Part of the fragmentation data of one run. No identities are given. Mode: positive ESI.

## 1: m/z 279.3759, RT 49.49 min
(219.135,100); (149.124,46); (205.126,39); (201.087,15); (256.006,6); (262.149,4)

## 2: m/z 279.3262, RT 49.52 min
(219.162,100); (149.119,79); (205.121,36); (201.170,24); (250.984,9); (171.054,5); (243.211,3)

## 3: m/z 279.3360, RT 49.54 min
(219.145,100); (149.159,32); (201.100,28); (205.154,22); (256.023,6); (173.145,3)

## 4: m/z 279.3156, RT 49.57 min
(219.134,100); (149.142,49); (205.061,23); (201.103,14); (223.226,6); (167.080,5); (191.188,4); (261.055,4)

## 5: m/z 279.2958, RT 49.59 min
(219.147,100); (149.112,76); (205.090,49); (201.096,30); (250.961,8); (160.211,6); (220.054,4); (187.180,4)

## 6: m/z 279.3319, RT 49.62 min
(219.149,100); (149.107,58); (204.992,27); (238.049,12); (189.180,10); (205.187,9); (201.112,7); (250.842,6); (190.992,6); (223.107,5); (215.023,4); (165.086,4); (260.961,4)

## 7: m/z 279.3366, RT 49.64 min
(219.130,100); (149.123,64); (205.196,15); (199.084,5); (261.285,4)

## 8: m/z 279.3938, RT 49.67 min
(219.134,100); (149.068,27); (205.114,25); (201.134,11); (261.210,5); (223.117,4); (205.259,3)

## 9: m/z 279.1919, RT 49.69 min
(219.126,100); (149.117,82); (205.140,35); (201.139,8); (250.941,4); (123.086,3); (162.086,3)

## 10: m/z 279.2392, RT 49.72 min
(219.118,100); (149.119,76); (205.151,22); (201.094,19); (223.198,6); (204.759,4); (167.211,4); (261.273,4)

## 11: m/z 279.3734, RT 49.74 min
(219.129,100); (149.142,77); (205.152,26); (201.125,11); (191.117,4); (243.215,4); (217.211,4); (250.871,4)

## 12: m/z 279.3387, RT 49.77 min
(219.118,100); (149.122,61); (201.152,21); (205.167,19); (250.915,6); (256.043,5); (191.015,5); (221.164,5); (190.056,4); (233.211,3)

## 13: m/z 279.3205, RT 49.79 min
(219.137,100); (149.106,70); (205.130,38); (201.061,10); (233.086,6)

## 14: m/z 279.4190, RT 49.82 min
(219.119,100); (149.098,40); (201.093,14); (205.080,11); (222.179,5); (193.211,4); (229.179,4)

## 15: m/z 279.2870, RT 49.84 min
(219.137,100); (149.119,72); (201.138,19); (205.138,15); (223.054,9); (237.898,8); (261.148,4); (250.898,4); (262.961,4); (255.898,3)

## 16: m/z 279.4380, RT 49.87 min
(219.131,100); (149.070,66); (201.172,18); (205.055,15); (205.213,5); (223.140,5); (147.117,4); (173.179,4)

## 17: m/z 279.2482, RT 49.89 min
(219.105,100); (149.126,56); (205.130,21); (201.106,9); (251.005,8); (195.211,6); (261.217,5); (256.021,5)

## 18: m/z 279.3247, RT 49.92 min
(219.152,100); (149.144,63); (205.130,24); (201.118,18); (261.106,8); (233.211,4); (236.930,4); (220.085,3)

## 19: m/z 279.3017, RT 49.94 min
(149.136,100); (219.154,95); (205.113,58); (201.184,17); (243.161,9); (260.992,4); (250.918,4)

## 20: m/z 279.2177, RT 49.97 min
(149.145,100); (219.152,83); (205.125,34); (201.088,11); (204.182,7); (250.885,5); (221.054,4); (223.180,4)

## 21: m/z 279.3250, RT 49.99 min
(219.116,100); (149.109,85); (205.077,38); (201.120,24); (251.072,8); (261.225,7); (238.992,6); (223.232,6); (222.961,4); (205.256,4)

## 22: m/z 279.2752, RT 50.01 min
(219.145,100); (149.138,76); (205.143,47); (201.133,15); (243.086,5); (204.207,3); (199.023,3)

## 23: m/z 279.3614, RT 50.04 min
(219.136,100); (149.100,69); (205.172,24); (201.152,17); (204.953,13); (220.208,4)

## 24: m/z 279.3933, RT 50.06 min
(219.142,100); (149.142,64); (205.104,38); (201.116,14); (261.185,7); (220.093,6); (243.160,4); (189.899,4)

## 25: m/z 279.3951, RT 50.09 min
(149.102,100); (219.144,79); (205.134,39); (201.053,16); (251.002,7); (255.961,5); (204.148,3)

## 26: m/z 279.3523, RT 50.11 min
(149.150,100); (219.126,93); (205.081,25); (201.144,25); (255.961,3)

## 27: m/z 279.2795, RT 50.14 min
(219.143,100); (149.101,92); (205.100,31); (201.168,11); (223.086,9); (157.180,6); (205.219,6); (255.992,6); (221.742,4); (222.087,3); (202.117,3)

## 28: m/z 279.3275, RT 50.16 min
(219.136,100); (149.150,59); (205.125,30); (201.048,12); (255.086,5); (204.195,5)

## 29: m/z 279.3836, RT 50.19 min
(149.141,100); (219.095,85); (205.139,28); (191.068,11); (201.144,8); (167.173,7); (251.132,6); (219.261,5); (173.180,4); (264.275,4)

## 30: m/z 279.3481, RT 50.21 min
(219.137,100); (149.107,92); (205.172,37); (201.080,16); (237.086,11); (223.154,7); (152.119,7); (238.106,7); (243.242,4); (167.117,3); (199.117,3)

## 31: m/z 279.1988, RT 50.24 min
(149.122,100); (219.136,88); (205.084,36); (201.123,14); (166.961,7); (215.149,5); (205.210,4); (261.099,4); (251.023,4)

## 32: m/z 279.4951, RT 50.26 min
(219.118,100); (149.113,69); (205.163,27); (201.091,14); (167.088,6); (255.939,4); (243.148,3)

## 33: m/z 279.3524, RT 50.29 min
(219.138,100); (149.139,54); (205.163,40); (201.149,12); (237.117,6); (261.183,3)

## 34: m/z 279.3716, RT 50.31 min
(219.130,100); (149.134,49); (205.163,23); (201.116,20); (250.936,7); (264.304,4); (220.148,4); (255.898,4)

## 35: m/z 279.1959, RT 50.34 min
(219.119,100); (149.125,71); (205.149,58); (201.111,17); (251.083,7); (260.211,5)

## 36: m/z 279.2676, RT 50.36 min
(219.144,100); (149.121,67); (205.154,50); (201.192,7)

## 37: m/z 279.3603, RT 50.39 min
(149.115,100); (219.140,88); (205.135,29); (201.115,14); (204.851,9); (243.273,7); (220.242,4); (215.211,4); (223.116,3)

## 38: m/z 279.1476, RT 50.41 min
(149.120,100); (219.147,89); (205.124,21); (201.065,12); (173.179,8); (191.136,7); (261.242,5); (167.095,5)

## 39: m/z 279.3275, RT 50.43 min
(219.143,100); (149.138,78); (205.121,35); (201.094,25); (251.117,4); (190.943,4); (242.961,3)

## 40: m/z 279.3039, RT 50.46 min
(219.108,100); (149.102,97); (205.149,62); (223.091,8); (201.105,8); (191.242,7); (167.000,6); (204.242,6); (233.123,4); (232.867,4); (199.148,3)

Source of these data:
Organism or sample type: Chlosyne lacinia
Study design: Plant-insect interaction between Tithonia diversifolia and the butterfly Chlosyne lacinia was profiled by untargeted LC-MS/MS. Extracts of plant leaves and of insect feces, larvae, pupae, butterflies and eggs were compared to follow how plant metabolites are processed.
Sample: extract: methanol:water 7:3; material: feces; method: positive mode, ion trap
Data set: C.lacinia e T. diversifolia
